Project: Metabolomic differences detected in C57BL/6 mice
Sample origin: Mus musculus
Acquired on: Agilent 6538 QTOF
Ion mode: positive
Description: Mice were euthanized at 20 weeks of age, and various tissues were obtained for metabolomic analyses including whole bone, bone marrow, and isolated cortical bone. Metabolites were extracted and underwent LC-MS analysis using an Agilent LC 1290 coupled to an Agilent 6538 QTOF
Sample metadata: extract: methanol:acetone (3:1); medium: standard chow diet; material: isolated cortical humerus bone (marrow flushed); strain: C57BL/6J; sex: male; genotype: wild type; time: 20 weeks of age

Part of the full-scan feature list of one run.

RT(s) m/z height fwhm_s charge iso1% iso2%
203 103.952 2.0e5 25 1 3 47
203 526.282 1.4e5 12 1 22 3
203 542.254 8.7e4 11 1 54 -
203 148.110 2.9e4 33 1 15 -
203 453.157 1.2e4 10 - - -
205 226.948 4.6e4 19 - - -
205 593.263 2.4e4 14 1 29 -
205 572.325 2.2e4 5 2 64 -
205 158.959 1.5e4 16 - - -
206 156.135 3.4e4 16 1 8 -
206 564.341 2.5e4 8 2 62 -
206 142.119 1.7e4 14 - - -
208 150.123 3.3e4 15 1 16 -
208 216.918 3.1e4 5 - - -
208 134.093 2.1e4 12 - - -
208 162.123 2.0e4 19 1 19 -
208 566.830 1.7e4 27 - - -
208 565.275 1.2e4 7 - - -
209 102.127 7.4e4 7 1 8 -
209 108.077 3.6e4 22 1 10 -
209 451.212 2.8e4 12 - - -
209 206.890 1.4e4 4 - - -
210 214.136 3.9e5 7 1 10 1
212 174.143 1.1e5 11 - - -
212 467.182 1.4e4 12 1 19 -
213 192.155 2.1e5 11 1 11 2
213 136.110 5.9e4 16 - - -
213 118.120 5.1e4 11 1 9 -
213 284.179 2.8e4 7 1 15 -
213 134.113 2.3e4 8 - - -
213 175.150 1.3e4 14 - - -
213 117.101 1.3e4 11 - - -
214 102.088 3.5e5 14 1 7 -
214 120.101 3.1e5 7 1 7 94
214 569.309 1.0e5 12 1 28 6
216 160.127 7.7e4 11 1 10 -
216 101.058 2.6e4 16 - - -
218 112.895 2.0e5 26 - - -
218 114.891 1.0e5 26 - - -
218 116.887 1.2e4 25 - - -
220 585.277 9.8e4 15 1 31 15
223 160.132 4.9e4 12 - - -
223 204.118 1.5e4 19 - - -
228 104.104 9.6e6 29 1 5 -
231 266.068 4.6e4 22 1 12 -
231 594.340 1.3e4 12 2 53 -
231 596.325 1.2e4 12 2 67 -
232 112.046 9.7e4 41 1 7 -
232 282.043 6.9e4 19 1 12 -
233 629.305 2.1e5 10 1 30 12
233 613.337 1.0e5 11 1 30 7
233 162.109 6.9e4 26 1 9 -
233 200.064 2.0e4 18 - - -
236 206.170 7.2e4 12 1 10 -
238 138.101 2.8e4 41 - - -
238 122.923 1.1e4 15 - - -
239 250.196 5.6e4 14 1 17 3
239 192.121 3.7e4 11 - - -
239 342.070 1.3e4 11 1 19 -
240 616.355 1.4e4 12 2 63 -
242 304.116 3.5e4 12 1 13 -
242 618.343 1.7e4 12 2 61 -
242 316.206 1.2e4 15 1 17 -
242 624.341 1.2e4 11 2 55 -
243 320.090 2.2e4 12 1 11 12
244 390.912 1.0e4 19 - - -
246 132.075 2.0e5 12 1 6 -
246 148.000 1.6e5 10 1 4 5
246 185.958 1.3e5 30 1 5 -
246 479.950 4.9e4 11 1 12 -
246 192.155 3.3e4 19 1 11 -
246 160.127 3.0e4 20 - - -
246 154.056 2.2e4 11 - - -
246 457.967 1.7e4 8 - - -
246 523.040 1.7e4 7 - - -
246 398.027 1.6e4 8 - - -
246 435.984 1.6e4 8 - - -
246 294.997 1.6e4 8 - - -
246 773.934 1.4e4 10 1 22 -
246 441.988 1.4e4 10 - - -
246 334.949 1.2e4 12 - - -
246 936.902 1.0e4 8 1 27 54
247 169.983 1.7e5 26 - - -
247 126.019 8.0e4 11 - - -
247 657.363 7.4e4 10 1 32 8
247 332.953 6.9e4 25 - - -
247 348.923 4.6e4 27 - - -
247 316.980 4.1e4 25 - - -
247 495.920 3.5e4 11 1 10 28
247 163.975 3.3e4 7 - - -
247 463.970 2.5e4 11 1 11 -
247 626.942 2.5e4 10 1 17 33
247 642.918 2.4e4 10 1 17 41
247 420.012 1.9e4 8 1 14 -
247 789.911 1.6e4 8 - - -
247 658.888 1.2e4 11 - - -
247 610.971 1.1e4 10 1 17 22
247 511.893 1.0e4 11 - - -
248 673.330 1.6e5 10 1 31 15
248 340.176 1.8e4 10 2 30 -
248 350.920 1.1e4 26 - - -
253 640.354 1.3e4 11 2 76 -
253 648.343 1.2e4 10 2 61 -
255 638.367 1.3e4 10 2 72 -
255 646.352 1.2e4 11 2 61 -
259 160.132 2.0e4 26 - - -
259 364.901 1.4e4 29 - - -
262 400.939 1.0e4 23 - - -
263 717.363 1.1e5 8 1 30 14
263 701.385 3.8e4 10 1 36 -
263 362.189 2.6e4 8 - - -
263 137.110 1.1e4 42 - - -
265 201.928 8.8e4 38 - - -
265 105.951 3.5e4 57 - - -
266 203.929 1.9e4 37 - - -
269 668.367 1.4e4 10 2 65 -
269 321.928 1.1e4 18 - - -
270 162.123 1.3e4 5 - - -
272 167.152 2.7e4 40 1 14 -
272 112.895 2.2e4 23 - - -
272 114.891 1.2e4 19 - - -
272 337.902 1.1e4 16 - - -
273 103.952 7.5e4 57 - - -
274 258.896 1.3e4 14 - - -
274 274.870 1.1e4 16 - - -
276 102.127 4.1e5 27 1 7 -
276 122.923 3.0e4 18 - - -
276 692.369 1.1e4 10 1 51 -
277 392.186 2.4e4 5 2 31 -
278 761.388 7.2e4 8 1 38 16
278 208.007 2.5e4 8 - - -
278 400.174 2.0e4 8 2 38 -
278 160.127 1.7e4 11 - - -
278 745.408 1.3e4 8 1 45 -
281 250.196 5.0e4 11 1 14 3
281 206.170 4.6e4 11 1 10 -
281 241.996 2.0e4 5 - - -
281 226.022 1.3e4 8 - - -
282 218.170 1.3e5 10 1 11 2
282 348.176 2.6e4 19 1 22 10
282 232.149 2.5e4 16 - - -
282 294.221 1.9e4 12 1 18 -
282 690.376 1.3e4 11 2 71 -
282 257.990 1.2e4 8 - - -
285 304.147 1.0e4 20 1 26 -
287 392.199 3.3e4 7 1 15 10
288 207.982 4.0e4 8 1 6 -
288 139.121 2.8e4 11 1 11 -
288 792.543 1.4e4 10 1 41 18
288 141.134 1.3e4 10 - - -
289 436.224 1.2e4 11 1 25 -
291 162.109 1.8e5 10 1 10 -
291 345.061 2.6e4 8 1 12 11
291 200.064 2.4e4 8 - - -
291 231.164 1.9e4 12 - - -
291 361.038 1.6e4 11 - - -
291 267.107 1.2e4 10 - - -
291 764.510 1.2e4 10 1 44 -
292 192.121 3.8e5 8 - - -
292 188.065 4.5e4 11 - - -
292 114.062 4.3e4 12 - - -
292 193.120 3.6e4 8 1 17 -
292 414.202 2.3e4 10 1 25 -
292 266.193 2.3e4 23 - - -
292 329.087 2.0e4 10 1 12 -
292 422.189 1.8e4 10 2 38 -
292 184.089 1.5e4 8 - - -
292 323.077 1.3e4 8 - - -
292 146.056 1.2e4 10 - - -
293 332.198 6.9e4 10 1 16 4
293 176.035 6.1e4 14 - - -
293 805.411 4.9e4 7 - - -
293 137.073 1.9e4 10 - - -
295 154.056 1.6e5 8 1 4 -
295 170.028 1.3e5 11 1 5 -
295 285.124 4.1e4 8 - - -
295 114.065 4.1e4 12 - - -
295 307.108 2.8e4 8 1 13 -
295 789.433 1.4e4 10 1 41 -
295 406.214 1.4e4 10 2 36 -
295 115.048 1.1e4 12 - - -
296 132.075 1.4e6 11 1 5 -
296 241.152 2.0e4 14 - - -
297 120.078 7.8e5 12 1 9 -
297 136.074 1.9e5 11 - - -
297 103.053 1.4e5 12 - - -
297 208.112 1.1e5 10 1 12 -
297 203.135 9.0e4 10 - - -
297 166.083 5.2e4 12 - - -
297 107.045 3.6e4 12 - - -
297 182.075 3.1e4 15 1 13 -
297 131.046 2.1e4 12 - - -
297 387.277 2.1e4 8 1 24 -
297 376.187 1.7e4 10 1 23 -
297 105.043 1.5e4 7 - - -
297 190.102 1.4e4 11 - - -
299 165.050 8.9e4 11 - - -
299 310.218 4.8e4 12 - - -
299 119.048 4.8e4 11 - - -
299 176.159 4.7e4 22 1 10 -
299 118.082 3.2e4 11 - - -
299 147.041 2.6e4 12 - - -
299 226.043 1.1e4 12 - - -
300 148.038 6.3e4 5 - - -
300 288.209 4.9e4 8 1 16 -
300 354.244 4.4e4 7 1 18 -
300 172.130 3.8e4 8 - - -
300 230.155 1.6e4 19 - - -
300 291.151 1.5e4 10 1 28 -
300 144.099 1.3e4 10 - - -
302 100.109 1.1e5 18 1 7 -
302 398.270 2.1e4 12 1 26 -
302 233.146 1.9e4 12 - - -
302 129.098 1.5e4 8 - - -
302 317.153 1.3e4 11 1 29 -
302 322.196 1.1e4 10 1 26 -
303 158.114 2.3e4 18 - - -
304 365.293 9.0e4 8 1 22 -
304 229.976 1.6e4 14 - - -
304 174.143 1.6e4 11 - - -
304 442.295 1.3e4 14 1 30 -
306 229.149 1.2e5 19 - - -
306 214.003 2.8e4 14 1 6 -
306 130.048 2.7e4 10 - - -
306 192.020 2.6e4 8 - - -
306 485.351 2.2e4 10 - - -
306 220.090 2.1e4 10 1 12 -
306 188.069 1.3e4 12 - - -
307 274.196 3.7e4 12 1 17 -
307 436.209 2.5e4 8 2 43 -
307 849.434 1.4e4 8 1 40 20
308 428.227 4.7e4 8 2 41 -
308 833.464 2.4e4 10 1 39 -
308 179.997 1.5e4 11 - - -
310 357.209 4.5e4 12 1 19 -
310 148.038 2.9e4 5 1 7 -
310 164.024 2.5e4 10 - - -
310 144.045 2.4e4 8 - - -
310 137.106 1.1e4 132 - - -
312 124.082 1.2e6 84 1 8 -
312 138.101 9.3e4 19 - - -
312 836.531 1.8e4 19 1 54 -
312 152.115 1.2e4 98 - - -
314 150.012 1.3e4 10 - - -
314 246.163 1.3e4 18 1 17 -
315 812.533 1.1e4 22 1 59 -
317 160.031 3.9e4 14 1 6 -
317 176.007 1.1e4 11 - - -
318 116.069 2.1e5 16 1 7 -
318 381.243 1.3e4 14 1 28 -
318 365.273 1.1e4 12 1 22 -
319 194.112 4.1e4 16 - - -
319 590.285 1.1e4 7 1 24 -
321 296.044 1.6e4 16 1 14 -
322 450.237 5.4e4 8 2 45 -
322 458.228 1.9e4 8 2 36 -
322 877.485 1.8e4 8 1 50 15
322 397.250 1.6e4 12 1 22 -
323 158.114 1.1e5 18 1 10 -
323 207.010 1.6e4 16 - - -
327 133.928 2.3e4 110 - - -
327 475.321 1.1e4 8 1 29 -
329 135.923 1.4e4 90 - - -
330 130.048 5.4e4 16 1 10 -
330 191.038 4.2e4 20 - - -
330 258.146 2.4e4 19 - - -
332 156.039 6.3e4 22 - - -
332 297.176 1.9e4 12 - - -
333 283.160 3.3e4 15 1 19 -
333 166.079 1.6e4 18 - - -
333 464.308 1.5e4 10 1 26 -
333 466.326 1.3e4 10 1 30 -
334 144.099 1.7e5 19 1 9 -
336 438.289 4.1e4 11 1 27 5
337 472.247 4.1e4 10 2 45 -
337 921.509 1.3e4 10 1 44 18
338 548.264 2.1e4 11 1 26 -
338 528.302 1.7e4 11 1 31 -
340 118.082 1.7e6 19 1 5 1
340 140.066 2.1e5 19 1 7 -
340 257.141 1.9e5 18 - - -
340 526.282 1.2e5 10 1 33 13
340 235.163 1.2e4 14 1 17 -
340 272.178 1.1e4 10 - - -
341 502.284 4.3e4 10 1 28 -
342 482.314 6.2e4 11 1 26 5
342 480.300 3.2e4 10 1 27 -
342 478.282 2.3e4 11 1 27 -
344 504.297 1.4e4 12 1 27 -
345 454.283 4.0e4 10 1 27 5
351 494.264 3.6e4 8 2 51 -
351 627.526 1.4e4 14 1 44 18
351 909.534 1.2e4 15 1 53 27
353 878.557 3.2e4 8 1 60 -
353 192.097 1.9e4 11 1 13 -
353 310.016 1.5e4 20 - - -
355 288.032 1.1e4 26 - - -
356 854.560 2.7e4 8 1 49 -
357 790.566 1.6e4 11 1 57 -
359 830.555 1.3e5 7 1 48 -
359 834.589 1.1e5 7 1 49 24
359 832.571 8.3e4 8 1 45 -
359 856.574 2.1e4 10 1 49 -
359 852.538 1.8e4 8 1 50 -
359 451.160 1.4e4 18 - - -
360 828.542 9.4e4 7 1 53 -
360 818.591 1.3e4 8 1 57 -
361 806.556 6.4e5 7 1 51 29
361 810.591 9.0e4 8 1 48 21
361 804.542 7.0e4 10 1 51 -
361 792.582 3.4e4 8 1 46 96
361 844.515 1.2e4 8 1 51 -
361 886.502 1.0e4 8 1 45 51
363 782.559 3.5e5 8 1 45 -
363 478.320 3.0e4 16 1 25 -
364 784.574 1.3e5 7 1 40 -
364 768.583 5.8e4 8 1 49 -
364 516.277 4.1e4 8 2 58 -
364 778.526 1.3e4 10 1 42 -
366 786.592 1.0e5 8 1 43 22
366 159.073 1.2e4 40 - - -
367 780.546 5.9e4 10 1 54 -
367 770.599 3.4e4 8 1 42 -
367 772.609 1.5e4 8 1 49 -
368 758.560 3.6e5 7 1 45 -
368 760.572 1.9e5 7 1 39 12
368 756.540 4.3e4 8 1 44 -
368 754.523 1.4e4 8 1 45 -
368 766.560 1.1e4 5 1 48 -
370 744.582 6.6e4 7 1 30 -
370 732.542 6.2e4 7 1 44 -
370 746.596 3.7e4 7 1 40 16
370 730.529 1.5e4 8 1 38 -
371 734.557 7.9e4 7 1 44 12
371 138.101 7.5e4 33 - - -
371 706.534 1.5e4 11 1 68 11
371 113.068 1.1e4 33 - - -
371 718.565 1.1e4 8 - - -
372 706.524 2.1e4 7 1 50 8
372 720.580 1.9e4 8 1 41 10
376 126.961 1.1e4 35 - - -
378 538.794 1.8e4 7 2 34 -
379 538.285 3.0e4 8 1 20 -
379 526.306 1.1e4 27 1 37 12
389 186.100 2.7e4 7 - - -
389 230.092 2.6e4 7 1 14 -
390 560.300 4.0e4 8 2 52 -
398 344.158 2.1e4 8 1 19 -
398 126.961 1.2e4 105 - - -
400 366.137 3.8e4 10 1 21 -
402 703.569 3.8e4 8 1 38 12
402 308.096 3.0e4 11 - - -
402 242.126 1.5e4 11 1 13 -
402 183.057 1.4e4 12 - - -
404 582.319 3.1e4 8 2 63 -
404 286.117 1.5e4 10 1 23 -
404 221.030 1.4e4 10 1 12 -
404 203.145 1.1e4 26 - - -
405 131.927 3.0e4 102 1 7 -
405 124.963 2.5e4 155 - - -
406 276.094 2.1e4 11 1 15 -
406 278.074 1.3e4 20 - - -
409 138.097 4.4e4 19 - - -
409 118.907 1.2e4 95 - - -
411 100.953 4.5e4 143 - - -
413 480.338 1.9e4 5 1 25 -
415 362.109 2.2e4 8 1 18 -
415 311.628 1.1e4 7 2 41 -
416 568.330 4.7e5 7 1 31 -
416 590.311 1.3e5 7 1 32 14
416 570.346 6.5e4 8 1 23 15
416 604.326 2.7e4 8 2 48 -
416 303.643 1.7e4 7 2 28 -
416 606.286 1.7e4 4 1 36 -
417 524.361 2.7e5 7 1 30 5
417 544.330 1.3e5 7 1 33 -
417 546.344 9.7e4 7 1 28 -
417 566.317 3.1e4 7 1 35 -
417 548.362 1.7e4 7 1 34 -
417 240.095 1.7e4 10 - - -
417 184.070 1.7e4 14 - - -
417 281.658 1.4e4 7 2 31 -
417 562.318 1.1e4 7 - - -
419 522.348 1.7e5 7 1 28 -
420 510.352 1.5e4 5 1 28 -
420 280.649 1.1e4 7 - - -
421 496.331 9.8e5 7 1 25 5
421 518.318 2.8e5 7 1 27 -
421 520.331 1.9e5 7 1 25 -
421 104.104 1.2e5 14 1 7 -
421 534.291 3.0e4 7 1 36 25
421 1013.641 2.1e4 7 1 55 -
421 314.027 1.9e4 10 - - -
421 543.316 1.7e4 7 - - -
421 279.642 1.2e4 10 - - -
421 991.660 1.2e4 7 1 59 -
423 267.642 6.7e4 8 2 24 -
423 515.306 1.4e4 7 2 52 -
423 148.529 1.3e4 10 - - -
423 596.257 1.2e4 5 - - -
